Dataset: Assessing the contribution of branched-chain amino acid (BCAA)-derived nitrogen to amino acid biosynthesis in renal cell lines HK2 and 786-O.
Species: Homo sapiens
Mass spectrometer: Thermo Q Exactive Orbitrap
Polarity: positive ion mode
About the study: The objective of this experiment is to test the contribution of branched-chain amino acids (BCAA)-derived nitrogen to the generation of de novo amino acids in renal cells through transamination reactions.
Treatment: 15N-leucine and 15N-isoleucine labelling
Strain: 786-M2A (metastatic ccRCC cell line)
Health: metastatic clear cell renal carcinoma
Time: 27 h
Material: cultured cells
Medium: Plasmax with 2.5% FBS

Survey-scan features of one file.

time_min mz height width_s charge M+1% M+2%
9.61 104.107 9.4e6 12 1 7 -
9.61 262.102 5.4e6 14 2 21 -
9.61 124.998 1.4e6 20 - - -
9.61 258.156 1.3e6 20 - - -
9.63 537.193 4.9e7 16 1 19 4
9.63 284.105 6.9e6 19 - - -
9.63 515.211 6.7e6 12 - - -
9.63 361.086 3.5e6 19 - - -
9.63 184.073 2.4e6 16 - - -
9.63 133.082 1.9e6 7 - - -
9.63 261.604 1.4e6 14 - - -
9.66 258.109 1.0e9 20 1 9 1
9.66 362.082 1.4e7 20 1 9 3
9.66 259.106 3.5e6 17 - - -
9.66 132.036 1.8e6 14 - - -
9.70 336.086 2.9e6 17 - - -
9.70 296.065 2.4e6 26 - - -
9.70 129.066 1.7e6 17 - - -
9.70 110.027 1.5e6 16 - - -
9.70 139.017 1.2e6 15 - - -
9.72 280.091 6.1e7 22 1 9 1
9.74 491.178 5.2e6 15 1 22 -
9.76 104.107 6.1e6 9 - - -
9.76 110.071 4.8e6 7 - - -
9.76 133.073 4.8e6 5 - - -
9.86 349.116 1.9e6 49 - - -
9.88 156.076 5.5e7 29 1 7 1
9.88 104.070 7.9e6 14 - - -
9.88 110.071 7.6e6 25 1 5 -
9.95 84.044 2.3e6 23 - - -
9.95 131.053 1.8e6 5 - - -
9.97 101.071 2.9e6 54 - - -
9.97 178.058 1.4e6 33 - - -
10.01 114.091 2.4e6 10 - - -
10.01 100.112 2.4e6 93 - - -
10.03 84.044 3.6e6 5 1 5 -
10.03 83.060 2.1e6 18 - - -
10.09 147.076 1.7e8 15 1 0 1
10.09 130.050 1.2e8 15 1 0 1
10.09 169.058 1.1e7 15 1 5 -
10.09 148.079 9.3e6 15 1 2 -
10.09 171.076 8.4e6 18 1 8 -
10.09 131.053 6.2e6 15 1 12 -
10.09 101.071 3.5e6 14 - - -
10.09 90.055 2.1e6 6 - - -
10.09 216.066 1.3e6 24 - - -
10.09 148.073 1.3e6 16 - - -
10.11 146.165 2.0e6 30 - - -
10.11 133.060 1.9e6 9 1 6 -
10.14 111.116 1.3e6 35 - - -
10.20 101.071 2.5e6 33 1 7 -
10.22 90.055 9.2e6 6 - - -
10.22 133.080 4.2e6 5 - - -
10.22 114.091 2.6e6 9 - - -
10.24 104.070 1.2e7 14 - - -
10.28 146.980 4.9e6 34 - - -
10.28 111.066 1.7e6 10 1 7 -
10.28 233.914 1.3e6 50 - - -
10.30 90.055 1.2e7 8 1 3 -
10.37 146.165 2.4e6 19 - - -
10.39 104.070 1.7e7 50 1 5 -
10.39 100.112 2.7e6 10 - - -
10.39 114.091 2.7e6 18 - - -
10.39 86.060 1.5e6 21 - - -
10.39 111.066 1.5e6 14 - - -
10.39 139.017 1.3e6 49 1 10 -
10.39 445.163 1.3e6 6 1 15 -
10.41 234.076 1.5e7 10 1 8 4
10.41 118.086 2.7e6 6 1 9 -
10.41 250.050 1.7e6 9 1 8 10
10.41 84.044 1.5e6 9 - - -
10.43 110.071 3.5e6 7 - - -
10.43 131.046 1.3e6 4 - - -
10.45 83.060 2.3e6 68 - - -
10.45 541.159 1.5e6 10 1 32 -
10.47 519.177 4.4e6 9 1 32 10
10.47 102.055 3.6e6 4 - - -
10.47 170.057 2.3e6 41 - - -
10.49 84.044 7.0e6 5 - - -
10.49 311.082 2.6e6 13 1 18 -
10.49 310.094 1.8e6 14 - - -
10.51 308.090 2.7e8 13 - - -
10.51 309.087 6.3e7 13 - - -
10.51 330.072 2.0e7 16 1 5 -
10.51 310.086 9.5e6 11 1 16 5
10.51 179.048 3.5e6 13 1 5 -
10.51 106.050 2.0e6 13 - - -
10.51 85.041 1.5e6 5 - - -
10.51 615.173 1.4e6 11 - - -
10.53 131.053 5.8e6 6 1 16 -
10.55 103.052 4.4e6 6 - - -
10.55 331.068 4.4e6 18 - - -
10.57 148.053 3.4e6 6 - - -
10.57 346.046 1.7e6 16 - - -
10.62 148.060 5.9e8 15 1 6 1
10.62 149.057 1.6e8 15 1 5 1
10.62 130.050 1.4e8 15 1 5 2
10.62 131.047 3.6e7 15 1 6 1
10.62 102.055 2.3e7 14 1 5 -
10.62 84.044 1.5e7 8 1 5 -
10.62 85.041 3.4e6 9 - - -
10.64 171.076 1.0e7 15 - - -
10.64 172.073 2.4e6 16 - - -
10.64 163.132 1.6e6 263 - - -
10.68 148.043 1.8e6 14 - - -
10.68 148.079 1.8e6 15 - - -
10.68 148.011 1.2e6 15 - - -
10.68 359.147 1.2e6 20 - - -
10.72 664.114 2.6e7 13 1 38 10
10.72 214.090 4.7e6 44 - - -
10.72 123.055 4.5e6 8 1 9 -
10.72 114.091 2.2e6 9 - - -
10.72 542.067 1.7e6 13 1 21 -
10.74 332.561 1.3e7 13 2 35 -
10.76 216.062 2.4e7 13 1 6 1
10.76 238.044 4.4e6 12 1 5 -
10.76 198.052 1.4e6 13 - - -
10.79 194.084 1.0e7 58 1 9 -
10.79 123.055 4.7e6 23 - - -
10.79 227.113 3.1e6 11 1 8 -
10.79 473.118 2.6e6 10 1 20 -
10.79 427.149 2.3e6 10 1 15 -
10.81 212.094 1.0e8 44 1 7 1
10.81 361.182 1.7e6 13 1 17 -
10.81 449.131 1.2e6 9 - - -
10.87 190.107 4.4e6 269 - - -
10.87 114.091 2.6e6 10 - - -
10.89 162.112 2.6e6 5 - - -
10.89 116.070 2.2e6 14 - - -
10.91 134.044 1.7e7 6 1 4 1
10.93 135.041 4.6e6 11 1 5 -
10.93 88.039 1.5e6 10 - - -
10.95 176.102 6.7e7 11 1 6 1
10.95 159.076 3.6e7 11 1 6 1
10.95 113.071 2.0e6 11 1 9 8
10.99 198.084 1.2e7 14 1 7 -
10.99 100.112 4.0e6 8 - - -
10.99 245.112 1.3e6 13 1 12 -
11.02 214.058 1.6e6 14 1 9 -
11.04 132.076 6.7e6 5 - - -
11.04 162.112 1.9e6 4 - - -
11.23 100.112 1.4e7 10 - - -
11.27 184.073 1.5e8 29 1 5 1
11.27 262.050 5.4e6 30 1 5 4
11.27 206.055 5.1e6 30 1 6 -
11.27 250.050 2.8e6 46 - - -
11.27 445.163 1.3e6 21 - - -
11.35 101.071 1.3e6 23 - - -
11.37 100.112 2.1e7 10 1 0 -
11.37 101.115 1.9e6 23 - - -
11.50 83.060 1.6e6 15 - - -
11.52 489.113 2.2e6 12 1 18 5
11.52 111.066 1.4e6 6 - - -
11.54 234.076 2.7e7 44 1 7 5
11.54 203.052 3.0e6 14 1 8 -
11.54 216.066 2.1e6 37 1 10 7
11.54 244.078 1.5e6 14 1 11 -
11.58 399.143 1.4e7 18 - - -
11.58 161.128 3.5e6 16 1 8 -
11.58 400.141 3.3e6 18 1 25 4
11.58 111.116 1.5e6 72 - - -
11.61 183.110 6.5e6 13 1 8 -
11.63 204.086 2.3e6 11 1 10 -
11.65 608.086 5.5e6 10 1 29 9
11.65 625.113 1.2e6 10 1 32 9
11.67 212.042 1.5e6 11 - - -
11.73 104.107 8.1e6 4 - - -
11.73 139.017 1.9e6 68 - - -
11.80 111.066 1.4e6 18 1 5 -
11.82 101.071 1.2e6 307 - - -
11.86 128.953 1.5e6 21 - - -
11.86 124.087 1.2e6 299 - - -
11.88 139.017 2.0e6 8 1 4 -
11.90 104.107 6.6e7 14 1 6 -
11.90 146.165 5.1e6 61 - - -
11.97 83.060 1.7e6 191 - - -
12.01 111.066 1.4e6 15 - - -
12.01 261.120 1.2e6 31 1 14 -
12.03 131.118 3.6e6 15 1 6 -
12.05 114.091 3.2e6 171 1 7 -
12.07 308.090 4.2e6 34 - - -
12.07 148.060 2.7e6 30 1 6 -
12.07 258.109 1.3e6 5 - - -
12.16 288.252 1.3e6 114 - - -
12.28 265.111 1.7e6 30 1 14 -
12.35 428.035 1.9e6 32 - - -
12.37 144.982 2.9e7 39 1 4 45
12.45 239.138 3.9e6 396 1 14 -
12.47 584.087 2.1e6 11 1 30 8
12.47 405.008 1.5e6 11 - - -
12.47 422.034 1.3e6 13 - - -
12.70 618.569 2.5e6 29 - - -
12.70 707.363 1.5e6 28 - - -
12.70 706.792 1.5e6 30 - - -
12.70 618.196 1.4e6 30 - - -
12.74 618.944 3.4e6 30 - - -
12.74 618.694 3.4e6 32 2 56 -
12.74 707.077 2.0e6 30 1 12 -
12.74 706.935 1.9e6 30 - - -
12.74 618.071 1.7e6 32 - - -
